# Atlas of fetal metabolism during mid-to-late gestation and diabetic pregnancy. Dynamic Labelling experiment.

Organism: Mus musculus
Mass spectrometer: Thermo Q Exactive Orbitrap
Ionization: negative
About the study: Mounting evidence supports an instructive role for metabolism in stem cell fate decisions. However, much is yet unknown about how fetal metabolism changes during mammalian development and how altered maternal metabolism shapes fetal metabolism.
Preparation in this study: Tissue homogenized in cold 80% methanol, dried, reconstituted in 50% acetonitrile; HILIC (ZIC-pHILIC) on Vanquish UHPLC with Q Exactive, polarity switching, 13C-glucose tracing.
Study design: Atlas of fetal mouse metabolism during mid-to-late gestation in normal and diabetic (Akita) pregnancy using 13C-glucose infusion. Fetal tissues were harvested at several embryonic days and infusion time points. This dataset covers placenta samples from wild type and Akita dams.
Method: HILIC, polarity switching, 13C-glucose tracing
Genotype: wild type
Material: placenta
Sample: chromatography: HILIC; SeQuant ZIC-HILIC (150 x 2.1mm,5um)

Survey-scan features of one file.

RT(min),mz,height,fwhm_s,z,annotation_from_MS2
6.36,426.885,3.0e5,15,-,
6.36,464.880,2.6e5,15,-,
6.36,316.033,2.4e5,12,-,
6.36,245.944,2.4e5,18,-,
6.36,344.940,2.3e5,15,-,
6.36,279.929,2.3e5,18,-,
6.36,263.916,2.3e5,18,-,
6.36,298.022,2.3e5,15,-,
6.41,317.884,1.4e6,15,-,
6.41,399.830,1.3e6,12,-,
6.41,361.874,6.2e5,15,-,
6.41,480.854,5.6e5,15,-,
6.41,157.035,5.3e5,15,-,
6.41,383.856,4.8e5,12,-,
6.41,401.827,3.8e5,12,-,
6.41,301.911,3.7e5,15,-,
6.41,320.006,3.5e5,15,-,
6.41,455.796,3.5e5,18,-,
6.41,319.882,3.1e5,15,-,
6.41,294.027,2.4e5,15,-,
6.45,154.061,8.8e6,16,1,
6.45,181.070,6.5e5,19,-,
6.45,97.003,3.9e5,16,-,
6.51,192.017,1.2e6,16,-,
6.51,138.940,1.0e6,75,-,
6.51,204.912,2.7e5,41,-,
6.51,182.930,2.6e5,75,-,
6.51,329.929,2.5e5,13,-,
6.57,175.023,7.0e7,16,1,
6.57,115.002,7.5e6,16,1,
6.57,220.886,3.5e6,38,1,
6.57,174.015,2.7e6,16,1,
6.57,276.852,9.7e5,35,-,
6.57,87.007,8.1e5,16,-,
6.57,358.798,6.3e5,35,-,
6.57,282.925,3.1e5,13,-,
6.57,298.860,2.5e5,35,-,
6.57,228.951,2.2e5,13,-,
6.62,346.054,6.2e7,13,1,
6.62,236.860,1.5e7,35,1,
6.62,384.010,1.1e7,13,1,
6.62,116.958,8.6e6,68,1,
6.62,198.904,3.0e6,44,1,
6.62,139.974,2.9e6,63,1,
6.62,421.966,2.9e6,13,1,
6.62,154.914,2.8e6,44,1,
6.62,292.826,2.6e6,35,1,
6.62,95.984,2.3e6,57,1,
6.62,72.968,1.5e6,63,-,
6.62,134.045,1.5e6,13,-,
6.62,374.771,1.3e6,32,1,
6.62,459.921,1.1e6,13,-,
6.62,368.036,9.2e5,13,1,
6.62,336.816,8.1e5,35,-,
6.62,301.826,7.3e5,32,-,
6.62,405.992,5.9e5,13,1,
6.62,216.914,5.5e5,41,-,
6.62,483.965,5.2e5,13,1,
6.62,430.737,4.9e5,32,-,
6.62,559.877,3.9e5,10,-,
6.62,172.924,3.2e5,41,-,
6.62,78.957,3.0e5,10,-,
6.62,512.683,2.9e5,32,-,
6.62,357.793,2.9e5,32,-,
6.62,254.870,2.9e5,32,-,
6.62,414.764,2.8e5,32,-,
6.62,521.921,2.8e5,13,-,
6.62,443.947,2.7e5,13,-,
6.62,285.853,2.7e5,32,-,
6.62,461.919,2.5e5,13,-,
6.62,338.814,2.2e5,35,-,
6.67,195.049,6.1e6,13,1,
6.67,233.005,4.2e5,13,-,
6.67,177.930,4.0e5,47,-,
6.67,306.913,4.0e5,13,-,
6.73,183.016,1.1e7,19,1,
6.73,540.051,3.2e6,16,1,
6.73,131.045,2.3e6,13,-,
6.73,320.928,1.9e6,16,1,
6.73,238.983,1.8e6,16,1,
6.73,167.042,1.0e6,22,-,
6.73,169.000,1.0e6,13,-,
6.73,113.034,5.8e5,13,-,
6.73,376.894,5.3e5,13,-,
6.73,304.955,4.6e5,13,-,
6.73,247.983,3.9e5,29,-,
6.73,224.967,3.5e5,13,-,
6.73,223.009,3.3e5,16,-,
6.73,458.840,3.3e5,13,-,
6.73,125.034,3.3e5,31,-,
6.73,114.018,3.2e5,16,-,
6.73,329.085,3.1e5,10,-,
6.78,145.060,2.7e7,31,1,
6.78,662.099,3.3e6,16,1,
6.78,127.050,3.3e6,19,1,
6.78,130.049,2.0e6,22,1,
6.78,578.007,1.4e6,16,1,
6.78,279.962,4.4e5,13,-,
6.78,186.039,3.8e5,16,-,
6.78,756.021,3.7e5,16,1,
6.78,121.039,2.9e5,19,-,
6.78,700.054,2.7e5,16,-,
6.78,109.039,2.4e5,47,-,
6.83,324.092,1.7e7,16,1,
6.83,88.039,4.0e6,16,-,
6.83,286.059,3.9e6,13,1,
6.83,362.048,2.9e6,16,1,
6.83,116.034,2.0e6,13,-,
6.83,292.079,1.2e6,13,-,
6.83,166.016,9.3e5,13,-,
6.83,236.076,9.1e5,16,-,
6.83,242.006,8.9e5,13,-,
6.83,233.983,2.5e5,10,-,
6.88,108.011,2.2e6,25,-,
6.88,306.075,9.1e5,13,1,
6.88,188.055,4.7e5,13,-,
6.94,94.979,2.0e6,81,-,
6.99,146.044,5.5e7,12,1,
6.99,184.000,2.1e7,12,1,
6.99,346.054,1.8e7,12,1,
6.99,128.034,1.3e7,12,1,
6.99,239.967,3.0e6,12,1,
6.99,168.026,2.0e6,12,-,
6.99,321.912,1.9e6,12,1,
6.99,331.053,1.1e6,12,-,
6.99,369.009,8.9e5,12,-,
6.99,223.993,6.6e5,12,-,
6.99,406.965,5.9e5,12,-,
6.99,103.058,5.4e5,12,-,
6.99,403.147,5.3e5,12,-,
6.99,305.938,5.1e5,12,-,
6.99,441.102,5.0e5,15,-,
6.99,377.878,4.7e5,12,-,
6.99,531.062,4.7e5,12,-,
6.99,368.025,2.7e5,12,-,
6.99,330.069,2.6e5,12,-,
7.04,127.050,1.7e6,15,-,
7.04,315.070,7.3e5,12,-,
7.04,325.124,4.8e5,31,1,
7.04,353.025,4.6e5,12,-,
7.04,190.950,2.8e5,22,-,
7.09,208.961,1.7e6,22,1,
7.09,242.079,4.9e5,18,-,
7.09,226.047,4.9e5,18,-,
7.09,314.086,3.3e5,15,-,
7.09,234.976,3.1e5,22,-,
7.09,288.074,3.0e5,28,-,
7.09,267.071,3.0e5,15,-,
7.09,247.092,2.2e5,12,-,
7.14,171.005,1.2e7,22,1,
7.14,88.039,8.3e6,15,1,
7.14,168.017,5.3e6,18,1,
7.14,130.061,3.2e6,18,1,
7.14,256.094,2.7e6,22,1,
7.14,318.094,2.3e6,18,1,
7.14,197.021,2.3e6,18,1,
7.14,110.984,2.3e6,15,-,
7.14,223.983,9.6e5,18,-,
7.14,387.163,8.9e5,15,1,
7.14,305.929,8.5e5,18,-,
7.14,299.086,6.9e5,12,-,
7.14,191.018,6.6e5,50,-,
7.14,152.042,6.4e5,18,-,
7.14,87.007,5.0e5,37,-,
7.14,152.994,4.5e5,18,-,
7.14,367.103,4.4e5,28,1,
7.14,179.055,4.2e5,37,-,
7.14,373.123,3.7e5,28,-,
7.14,267.973,3.4e5,18,-,
7.14,230.017,3.3e5,18,-,
7.14,246.917,3.2e5,22,-,
7.14,113.023,3.1e5,37,-,
7.14,289.955,2.9e5,18,-,
7.14,340.030,2.9e5,15,-,
7.14,148.939,2.8e5,15,-,
7.14,208.009,2.7e5,18,-,
7.14,192.987,2.5e5,18,-,
7.14,337.042,2.4e5,15,-,
7.19,125.016,3.2e6,18,1,
7.19,78.958,2.2e6,18,-,
7.19,98.005,8.6e5,18,-,
7.19,228.080,3.8e5,18,-,
7.19,112.050,3.8e5,24,-,
7.19,206.962,3.2e5,18,-,
7.19,310.124,2.5e5,15,-,
7.24,247.038,6.3e5,12,-,
7.24,284.097,3.7e5,21,1,
7.24,183.040,2.7e5,16,-,
7.29,132.029,2.0e7,13,1,
7.29,169.985,5.6e6,13,1,
7.29,96.968,3.6e6,12,-,
7.29,104.034,2.9e6,31,1,
7.29,115.002,1.1e6,13,-,
7.29,154.011,9.1e5,13,-,
7.29,160.060,8.6e5,13,-,
7.29,225.951,7.7e5,16,-,
7.29,114.018,5.3e5,13,-,
7.29,122.984,4.3e5,31,-,
7.29,307.897,4.3e5,13,-,
7.29,209.977,3.0e5,13,-,
7.29,134.924,2.7e5,31,-,
7.29,275.980,2.7e5,25,-,
7.29,198.016,2.6e5,13,-,
7.29,272.053,2.3e5,13,-,
7.35,174.039,6.7e6,12,1,
7.35,130.049,6.8e5,16,-,
7.35,211.995,4.5e5,12,-,
7.35,161.044,3.8e5,16,-,
7.40,146.044,2.2e7,16,1,
7.40,273.037,3.5e6,16,1,
7.40,102.054,3.3e6,16,1,
7.40,168.026,1.2e6,16,1,
7.40,252.003,6.9e5,31,1,
7.40,298.022,3.8e5,19,-,
7.40,310.993,3.5e5,16,-,
7.40,129.037,3.0e5,16,-,
7.40,223.993,2.8e5,16,-,
7.40,305.939,2.2e5,16,-,
7.45,214.047,7.2e6,28,1,
7.50,112.039,1.1e6,15,1,
7.50,110.984,1.0e6,12,-,
7.50,300.048,7.7e5,16,-,
7.55,96.968,3.7e6,25,-,
7.55,182.057,2.3e6,35,1,
7.55,244.058,5.8e5,35,-,
7.55,74.023,4.0e5,25,-,
7.60,94.979,1.9e6,13,-,
7.60,154.011,6.5e5,13,-,
7.60,133.032,5.8e5,13,-,
7.66,174.039,2.8e6,13,1,
7.66,171.005,1.5e6,13,1,
7.66,334.124,1.0e6,28,1,
7.66,274.103,5.4e5,13,1,
7.66,130.049,3.2e5,13,-,
7.66,247.038,2.9e5,16,1,
7.71,558.061,5.7e5,16,1,
7.71,236.076,2.5e5,28,1,
7.71,211.000,2.2e5,32,-,
7.77,166.028,2.2e6,16,1,
7.77,487.098,2.0e6,23,1,
7.77,428.024,1.9e6,23,1,
7.77,131.081,1.2e6,19,1,
7.77,174.087,5.4e5,19,1,
7.77,429.056,3.3e5,23,1,
7.82,117.018,2.2e6,13,1,
7.87,323.027,5.2e6,23,1,
7.87,210.027,1.3e6,27,1,
7.87,112.039,6.6e5,13,-,
7.87,193.034,5.7e5,30,1,
7.87,232.009,3.0e5,17,-,
7.87,280.103,2.8e5,20,1,
7.87,116.045,2.7e5,17,-,
7.87,247.983,2.3e5,13,-,
7.87,120.979,2.2e5,13,-,
7.99,606.071,1.3e7,23,1,
7.99,302.532,3.9e6,23,2,
7.99,628.053,6.2e5,20,1,
7.99,644.027,4.5e5,17,1,
7.99,111.018,4.4e5,27,-,
7.99,563.066,4.3e5,23,1,
7.99,494.045,4.3e5,23,1,
7.99,612.091,3.4e5,23,1,
7.99,145.013,3.2e5,14,-,
7.99,290.087,2.7e5,23,1,
8.05,613.137,2.0e6,23,1,
8.05,243.026,4.0e5,27,1,
8.10,78.957,5.4e6,10,-,
8.10,147.028,5.0e6,13,1,
8.10,129.018,2.2e6,17,1,
8.10,303.011,6.8e5,23,1,
8.10,482.126,3.8e5,16,1,
8.10,177.966,3.2e5,23,-,
8.10,318.985,2.7e5,16,-,
8.10,219.061,2.5e5,13,-,
8.16,426.020,1.2e7,23,1,
8.16,346.054,1.0e6,26,1,
8.16,161.992,5.0e5,26,-,
8.16,448.002,4.4e5,23,1,
8.16,203.066,2.2e5,13,-,
8.21,94.979,2.1e6,53,-,
8.21,134.046,6.9e5,23,1,
8.26,140.010,2.6e7,26,1,
8.26,78.957,1.0e7,33,-,
8.26,333.058,2.6e6,13,1,
8.26,237.987,1.6e6,13,-,
8.26,259.969,8.5e5,16,-,
8.26,281.030,8.4e5,23,-,
8.26,314.017,7.9e5,16,1,
8.26,219.977,4.9e5,13,-,
8.32,229.010,1.3e6,23,1,
8.32,322.043,9.5e5,30,1,
8.32,347.038,7.2e5,23,1,
8.32,122.905,3.9e5,26,-,
8.37,133.013,3.9e7,17,1,
8.37,96.968,1.4e7,30,-,
8.37,115.002,8.9e6,17,1,
8.37,71.012,3.2e5,17,-,
8.43,275.020,5.5e5,10,-,
8.43,133.007,2.9e5,26,-,
8.48,194.945,1.9e6,16,-,
8.48,176.934,1.7e6,26,-,
8.48,274.140,1.1e6,17,1,
8.48,216.927,7.1e5,26,-,
8.48,560.137,6.3e5,23,1,
8.48,314.904,4.2e5,16,-,
8.48,118.950,3.9e5,29,-,
8.48,292.922,3.5e5,13,-,
8.48,198.916,3.2e5,33,-,
8.48,262.031,3.1e5,26,-,
8.48,279.565,2.5e5,20,2,
8.54,445.051,1.7e6,20,1,
8.54,207.013,1.2e6,13,1,
8.54,124.006,1.1e6,17,-,
8.54,195.991,7.1e5,13,-,
8.54,423.020,5.8e5,13,-,
8.54,152.001,4.8e5,17,-,
8.60,349.020,2.9e5,20,1,
8.65,259.021,2.6e6,26,1,
8.65,629.132,8.4e5,20,1,
8.65,265.041,4.2e5,23,-,
8.65,275.020,3.3e5,10,-,
8.70,482.100,2.8e6,20,1,
8.70,289.032,1.2e6,20,1,
8.70,321.062,8.2e5,13,-,
8.70,240.546,3.8e5,20,2,
8.76,179.055,1.2e7,17,1,
8.76,241.011,2.3e6,23,1,
8.76,201.037,4.0e5,17,-,
8.76,277.032,3.3e5,17,-,
8.76,299.013,2.8e5,17,-,
8.76,601.136,2.6e5,26,1,
8.76,174.945,2.3e5,36,-,
8.76,236.987,2.2e5,13,-,
8.81,135.028,1.2e7,17,1,
8.81,161.044,1.7e6,20,1,
8.81,359.118,5.1e5,17,-,
8.81,395.062,3.6e5,13,-,
8.81,367.103,3.5e5,17,-,
8.81,215.031,2.7e5,13,-,
8.81,289.114,2.5e5,20,-,
8.87,341.107,5.5e5,26,1,
8.87,503.159,5.0e5,23,1,
8.87,168.989,3.5e5,13,-,
8.87,383.118,2.5e5,26,1,
8.93,565.045,8.1e6,24,1,Uridine diphosphate glucose; C15H24N2O17P2 [M-H]-
8.93,571.065,1.2e6,24,1,
8.93,282.019,1.1e6,24,2,
8.93,568.055,5.8e5,24,1,
8.93,587.027,5.5e5,24,1,
8.93,111.018,2.6e5,24,-,
8.93,522.039,2.4e5,24,1,
8.98,425.079,1.5e6,20,1,
8.98,132.029,8.2e5,24,-,
8.98,296.007,3.9e5,37,1,
8.98,175.034,3.7e5,24,-,
9.03,94.979,2.2e6,20,-,
9.09,362.049,3.1e6,21,1,
9.09,254.980,4.4e5,17,-,
9.21,259.021,3.8e6,21,1,
9.21,265.041,5.0e5,21,-,
9.21,241.058,3.9e5,27,1,
9.21,262.031,2.7e5,21,1,
9.27,275.087,7.4e5,17,1,
9.32,505.986,7.1e6,20,1,
9.32,402.993,4.2e6,20,1,
9.32,426.020,1.9e6,20,1,
9.32,527.968,6.6e5,20,1,
9.32,323.027,2.9e5,20,1,
9.32,549.950,2.4e5,20,1,
9.32,424.975,2.3e5,20,1,
9.38,146.044,2.0e6,20,1,
9.38,128.034,4.8e5,20,1,
9.38,102.055,3.0e5,24,-,
9.38,190.034,3.0e5,20,-,
9.44,665.212,1.5e6,27,1,
9.49,254.980,2.3e5,14,-,
9.55,172.956,3.6e5,20,-,
9.55,742.065,2.5e5,20,1,
9.55,154.946,2.5e5,20,-,
9.61,96.959,6.6e5,14,-,
9.66,402.009,7.2e5,20,1,
9.66,88.986,6.4e5,27,-,
9.72,303.082,3.0e5,20,1,
9.72,288.948,2.9e5,23,-,
9.72,282.952,2.5e5,10,-,
9.77,184.984,1.9e6,20,1,
9.77,588.072,6.1e5,16,1,
9.77,187.994,3.2e5,20,-,
9.77,226.940,2.3e5,16,-,
9.83,611.142,2.1e7,13,1,
9.83,305.067,7.9e6,13,2,
9.83,94.979,2.3e6,57,-,
9.83,633.124,1.6e6,13,1,
9.83,709.109,8.1e5,19,1,C38H22FN6O4S2-
9.83,289.067,6.3e5,16,1,
9.83,271.056,5.7e5,16,1,
9.83,306.066,5.7e5,13,2,
9.83,655.105,4.9e5,16,1,
9.83,272.088,4.2e5,16,1,
9.83,731.091,3.6e5,19,1,
